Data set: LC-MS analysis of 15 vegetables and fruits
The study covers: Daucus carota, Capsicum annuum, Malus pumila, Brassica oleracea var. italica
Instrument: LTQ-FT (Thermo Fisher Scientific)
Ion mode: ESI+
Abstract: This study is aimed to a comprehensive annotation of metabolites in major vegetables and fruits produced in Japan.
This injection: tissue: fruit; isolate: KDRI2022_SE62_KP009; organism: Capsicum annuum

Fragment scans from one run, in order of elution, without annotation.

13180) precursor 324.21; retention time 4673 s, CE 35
268.15:100 212.12:3

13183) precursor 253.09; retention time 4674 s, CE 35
235.95:100 206.03:48 218.03:24 150.96:24 151.90:18 176.03:9 239.09:8 225.98:8 188.02:7 208.06:6

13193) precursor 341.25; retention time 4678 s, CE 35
325.32:100 307.23:4

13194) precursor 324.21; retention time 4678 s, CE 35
268.11:100 212.05:4

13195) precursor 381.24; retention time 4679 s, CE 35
363.33:100 308.33:7 364.34:3

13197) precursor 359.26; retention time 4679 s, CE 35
341.15:100 251.25:12 323.33:10 269.21:5 278.46:4 271.26:4 265.17:4 315.11:3

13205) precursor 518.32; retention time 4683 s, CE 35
500.34:100 183.98:36

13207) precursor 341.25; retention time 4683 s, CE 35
325.20:100

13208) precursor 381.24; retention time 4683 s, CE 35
363.28:100 308.49:4 321.09:4 337.34:4 364.24:4 307.44:3

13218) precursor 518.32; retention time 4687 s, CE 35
500.36:100 184.07:32

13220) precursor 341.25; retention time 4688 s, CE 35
325.21:100

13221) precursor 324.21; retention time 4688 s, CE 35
268.12:100 212.03:3

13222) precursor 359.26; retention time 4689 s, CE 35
341.25:100 251.16:9 323.11:8 265.10:6 271.16:5 247.15:5 269.41:4 314.44:4 315.41:3 120.82:3

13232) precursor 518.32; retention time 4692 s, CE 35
500.38:100 184.04:35

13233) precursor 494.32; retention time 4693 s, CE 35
183.98:100 476.37:63 462.31:6

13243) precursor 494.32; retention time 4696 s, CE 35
183.98:100 476.32:59 462.13:3

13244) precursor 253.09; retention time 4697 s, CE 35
235.98:100 205.94:59 218.03:29 150.92:19 151.99:18 176.05:8 226.09:8 188.02:8 208.11:7 239.10:6

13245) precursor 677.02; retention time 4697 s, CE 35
658.20:100 412.21:69 475.51:56 321.27:53 469.48:52 353.25:48 216.30:44 405.20:43 386.08:35 589.67:34

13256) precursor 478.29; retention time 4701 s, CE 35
337.31:100 460.13:3

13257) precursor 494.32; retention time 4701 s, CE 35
184.04:100 476.28:54 462.17:4

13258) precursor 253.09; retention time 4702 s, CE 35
236.00:100 206.04:46 218.11:25 150.91:15 151.95:14 226.12:10 176.03:9 187.91:6 146.06:5 208.05:4

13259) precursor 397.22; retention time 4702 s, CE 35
379.17:100 335.23:7 380.09:6 303.21:5 361.14:5 353.29:4 269.01:4 355.98:4 291.27:3

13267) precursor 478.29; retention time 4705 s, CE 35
337.23:100 460.25:5

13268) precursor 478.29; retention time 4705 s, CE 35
338.28:100 337.25:17 461.23:6

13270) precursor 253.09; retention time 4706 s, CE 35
236.01:100 205.94:61 218.02:29 150.92:20 151.97:18 226.01:11 175.97:9 145.87:9 161.94:8 208.07:7

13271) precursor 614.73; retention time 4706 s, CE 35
555.24:100 596.32:53 597.32:48 523.55:37 557.29:36 451.96:29 532.87:28 573.09:28 495.06:26 553.24:26

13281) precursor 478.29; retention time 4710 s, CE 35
337.27:100 460.21:4

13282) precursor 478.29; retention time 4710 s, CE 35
338.26:100 337.27:63 461.19:5

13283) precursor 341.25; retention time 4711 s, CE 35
325.18:100 307.27:4

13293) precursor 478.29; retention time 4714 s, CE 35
338.27:100 337.28:73 461.18:5 460.22:3

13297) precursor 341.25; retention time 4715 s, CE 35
325.21:100 307.24:4

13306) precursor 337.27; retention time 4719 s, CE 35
263.21:100 245.15:79 160.99:76 319.21:73 175.03:64 121.02:58 147.00:57 163.06:57 133.02:54 134.99:52

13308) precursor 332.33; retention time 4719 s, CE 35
240.22:100

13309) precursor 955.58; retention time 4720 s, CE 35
337.21:100 478.06:73 937.31:33 460.98:20 699.38:18 872.69:16 351.37:15 859.10:13 306.69:10 681.09:9

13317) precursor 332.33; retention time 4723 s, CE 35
240.23:100

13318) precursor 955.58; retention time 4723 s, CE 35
478.19:100 337.24:57 867.73:25 780.79:12 936.80:12 703.55:7 899.36:6 715.09:5 937.53:4

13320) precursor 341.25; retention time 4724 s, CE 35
325.20:100 307.15:5

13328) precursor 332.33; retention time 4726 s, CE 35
240.23:100

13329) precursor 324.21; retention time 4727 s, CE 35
268.15:100 212.03:4

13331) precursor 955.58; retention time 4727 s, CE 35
337.18:100 478.24:82 749.79:27 707.67:13 558.99:11 894.60:9 441.33:9 857.51:9

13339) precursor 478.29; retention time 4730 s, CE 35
337.28:100 460.18:5

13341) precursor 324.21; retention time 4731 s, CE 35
268.10:100

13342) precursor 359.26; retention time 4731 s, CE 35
341.17:100 251.26:18 265.23:7 323.25:7 342.20:4 268.77:4 261.21:4

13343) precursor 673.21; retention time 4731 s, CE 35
655.48:100 654.62:67 340.47:33 541.50:30 568.32:28 523.10:26 585.22:22 612.54:21 353.00:20 529.35:20

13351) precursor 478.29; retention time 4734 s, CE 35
337.30:100 460.31:5

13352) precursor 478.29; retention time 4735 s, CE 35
338.29:100 337.40:26 461.22:5

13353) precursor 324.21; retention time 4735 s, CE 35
268.11:100 211.98:4

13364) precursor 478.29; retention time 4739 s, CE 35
337.27:100 460.20:5

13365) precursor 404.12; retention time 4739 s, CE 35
372.14:100

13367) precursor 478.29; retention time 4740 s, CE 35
338.27:100 337.23:18 461.18:9 375.11:5

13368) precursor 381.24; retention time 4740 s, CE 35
363.25:100 308.35:9 291.01:5 321.22:3 345.17:3

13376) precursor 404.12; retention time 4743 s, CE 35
372.13:100

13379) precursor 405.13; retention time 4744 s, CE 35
373.16:100 372.28:16

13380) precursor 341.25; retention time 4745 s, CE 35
325.24:100 329.15:48 216.03:5 307.16:4

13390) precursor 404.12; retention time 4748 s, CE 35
372.10:100

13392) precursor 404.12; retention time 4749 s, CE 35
373.13:100 372.13:19

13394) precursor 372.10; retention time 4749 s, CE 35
345.14:100 317.13:47 344.13:34 316.15:21 304.13:19 303.08:12 318.19:11 288.09:11 172.06:7 329.22:5

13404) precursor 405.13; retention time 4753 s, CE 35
373.14:100 372.15:13

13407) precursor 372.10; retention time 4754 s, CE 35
345.11:100 317.13:55 344.08:36 316.17:25 304.08:23 318.18:13 303.10:13 288.09:10 171.87:6 329.11:6

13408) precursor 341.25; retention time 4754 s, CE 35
325.24:100 329.11:83 216.09:10 307.29:3

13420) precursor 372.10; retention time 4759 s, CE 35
345.17:100 317.15:49 344.12:25 304.21:20 316.20:18 318.21:12 288.09:9 303.19:8 171.99:6 329.18:6

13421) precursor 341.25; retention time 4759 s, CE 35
325.23:100 329.11:67 216.03:7

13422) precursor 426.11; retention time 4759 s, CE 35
408.25:100 407.24:92 411.01:47 327.34:43 365.15:33 252.11:24 379.70:21 352.29:19 337.27:19 279.57:18

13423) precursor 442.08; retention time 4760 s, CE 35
423.55:100 424.52:29 367.97:27 384.52:16 359.96:14 368.89:13 378.23:12 412.01:12 382.31:11 315.08:11

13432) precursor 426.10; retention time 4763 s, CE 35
407.19:100 408.20:55 395.34:22 382.07:21 337.03:18 389.47:18 305.19:18 413.60:15 379.20:15 181.08:13

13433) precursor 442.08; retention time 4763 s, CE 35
423.36:100 369.03:59 424.38:49 367.90:39 363.41:39 414.37:35 299.17:33 398.47:30 297.30:28 365.41:28

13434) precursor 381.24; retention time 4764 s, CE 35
363.26:100 308.44:7 335.16:6 321.20:5 364.15:3

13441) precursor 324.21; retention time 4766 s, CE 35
268.12:100 212.08:4

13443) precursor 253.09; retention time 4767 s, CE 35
236.01:100 206.04:55 218.07:27 151.99:16 176.04:12 150.95:10 145.99:6 239.10:6 208.11:4 226.02:4

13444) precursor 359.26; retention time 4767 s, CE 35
341.31:100 340.53:14 251.25:12 323.39:9 265.18:8 315.59:4 331.17:3

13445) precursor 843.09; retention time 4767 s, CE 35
824.61:100 796.27:56 752.76:50 736.99:36 765.60:35 822.84:34 693.45:31 490.33:28 807.82:26 815.48:25

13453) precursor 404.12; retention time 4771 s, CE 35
372.13:100

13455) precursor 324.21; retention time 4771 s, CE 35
268.15:100 212.12:4

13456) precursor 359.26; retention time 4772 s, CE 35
340.42:100 341.25:96 251.21:7 265.25:5 314.52:4 106.02:4 101.98:3

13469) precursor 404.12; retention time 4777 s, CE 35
372.09:100

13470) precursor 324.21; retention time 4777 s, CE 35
268.12:100

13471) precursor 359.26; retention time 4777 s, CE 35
340.41:100 341.34:41 314.37:7 105.90:5

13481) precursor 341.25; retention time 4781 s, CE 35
325.24:100 307.20:5

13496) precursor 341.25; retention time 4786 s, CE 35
323.23:100 247.24:5 135.06:4 305.32:3

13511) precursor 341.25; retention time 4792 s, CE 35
325.33:100 307.26:3

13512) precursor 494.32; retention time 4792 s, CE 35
476.39:100 184.07:38

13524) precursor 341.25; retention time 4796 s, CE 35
325.20:100 307.26:3

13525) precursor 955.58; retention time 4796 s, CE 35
478.28:100 460.09:15 894.67:13 924.57:13 477.60:9 857.27:9 490.52:8 339.21:8 471.43:6 725.22:6

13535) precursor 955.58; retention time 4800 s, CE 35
478.22:100 937.13:37 866.10:31 460.34:28 768.64:26 337.54:20 771.57:20 625.28:16 793.23:15 923.74:15

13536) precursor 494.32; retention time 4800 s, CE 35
476.28:100 184.00:29

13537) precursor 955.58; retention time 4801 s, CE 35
478.20:100 901.18:23 908.95:18 479.20:16 896.19:14 602.20:14 583.52:13 939.06:11 955.70:11 338.52:9

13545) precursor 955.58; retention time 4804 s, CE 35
478.32:100 773.11:52 417.13:23 863.49:21 801.93:21 460.21:21 767.46:18 936.91:14 928.57:12 509.34:10

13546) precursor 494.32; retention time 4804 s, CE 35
476.39:100 184.03:41

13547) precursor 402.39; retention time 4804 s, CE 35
340.39:100 384.44:11 341.50:8

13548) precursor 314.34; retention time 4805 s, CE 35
296.28:100 297.26:4

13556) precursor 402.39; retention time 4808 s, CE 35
340.42:100 384.46:11 341.43:7

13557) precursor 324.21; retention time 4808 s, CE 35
268.16:100

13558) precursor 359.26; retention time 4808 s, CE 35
341.24:100 340.44:50 251.12:13 323.22:8 265.25:8 314.47:7 342.07:5 247.35:4 271.02:3 344.25:3

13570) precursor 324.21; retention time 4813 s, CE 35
268.23:100 212.10:3

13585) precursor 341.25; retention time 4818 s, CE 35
325.21:100 307.28:4

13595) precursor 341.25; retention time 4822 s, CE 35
325.24:100 307.18:5

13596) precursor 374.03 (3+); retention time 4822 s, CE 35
326.31:100 356.36:57 160.83:21 338.35:5 121.94:5 358.34:5 186.88:5

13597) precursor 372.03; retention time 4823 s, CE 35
158.85:100 353.31:23 184.95:21 354.53:20 283.21:16 344.27:14 316.12:13 205.00:13 177.00:10 132.89:9

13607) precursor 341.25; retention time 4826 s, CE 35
325.17:100 139.95:4 307.29:4

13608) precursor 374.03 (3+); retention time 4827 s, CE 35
326.33:100 356.34:62 160.95:20 121.98:8 338.30:7 312.30:5 186.98:5 206.96:3

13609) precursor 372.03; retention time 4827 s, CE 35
158.84:100 353.27:38 344.21:29 354.28:26 184.91:25 204.95:16 282.23:16 177.03:14 315.83:14 362.49:14

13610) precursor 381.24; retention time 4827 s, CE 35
363.25:100 308.32:10 364.40:7 290.87:4

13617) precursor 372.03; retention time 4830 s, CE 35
158.92:100 353.10:66 354.30:43 344.23:36 283.13:26 184.96:21 316.15:17 282.16:16 302.92:14 205.02:14

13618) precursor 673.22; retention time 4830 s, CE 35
655.25:100 493.39:40 654.22:33 626.87:30 615.95:24 381.50:24 639.37:21 537.38:20 642.69:18 227.12:17

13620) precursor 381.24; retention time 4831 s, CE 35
363.24:100 308.40:6 291.03:4 371.70:4 323.28:3 364.31:3

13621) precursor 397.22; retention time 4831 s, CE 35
379.31:100 378.66:48 323.22:14 380.35:13 361.15:12 339.35:9 303.20:9 213.03:8 208.97:7 337.00:7

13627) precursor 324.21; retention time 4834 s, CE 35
268.14:100 212.11:3

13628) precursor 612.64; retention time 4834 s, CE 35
594.20:100 595.35:64 566.22:51 358.59:36 567.63:33 564.15:29 571.47:28 283.48:24 569.46:19 508.16:19

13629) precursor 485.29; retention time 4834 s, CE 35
467.20:100 412.64:23 468.38:19 395.45:17 476.38:17 438.88:17 469.32:16 261.48:16 245.17:16 485.39:16

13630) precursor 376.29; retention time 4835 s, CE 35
327.39:100 357.98:86 341.25:58 359.06:35 285.76:33 150.99:21 328.47:17 190.98:14 162.87:12 331.35:12

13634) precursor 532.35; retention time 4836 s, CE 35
514.27:100 497.30:82 353.28:70 515.38:29 487.58:26 496.26:19 434.00:16 488.28:14 282.98:12 184.12:12

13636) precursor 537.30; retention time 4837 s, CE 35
375.18:100 259.12:96 202.94:82 519.23:33 281.29:28 184.97:25 491.17:18 442.53:13 456.66:12 487.46:12

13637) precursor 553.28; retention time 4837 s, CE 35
452.32:100 535.16:14 507.35:13 424.39:10 517.78:9 426.07:8 346.35:8 535.76:6 489.89:6 497.41:6

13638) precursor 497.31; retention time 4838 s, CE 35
335.33:100 479.28:56 443.37:47 461.27:35 369.27:28 243.23:21 351.30:20 261.05:19 317.26:16 259.16:15

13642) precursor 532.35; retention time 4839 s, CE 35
514.58:100 353.22:91 497.34:72 335.39:18 504.31:11 461.54:10 508.73:9 161.23:9 474.15:8 449.72:8

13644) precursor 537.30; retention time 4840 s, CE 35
203.08:100 259.10:96 375.24:59 519.54:49 185.01:25 481.27:17 518.45:12 281.19:9 479.30:8 477.20:6

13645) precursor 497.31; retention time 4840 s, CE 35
335.25:100 479.31:43 443.32:41 461.29:30 369.27:24 261.25:22 351.33:21 405.28:12 387.22:11 243.28:10

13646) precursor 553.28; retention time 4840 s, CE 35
452.21:100 535.39:23 465.49:6 317.26:5 472.40:5 274.99:5 508.41:4 524.38:4 492.35:4
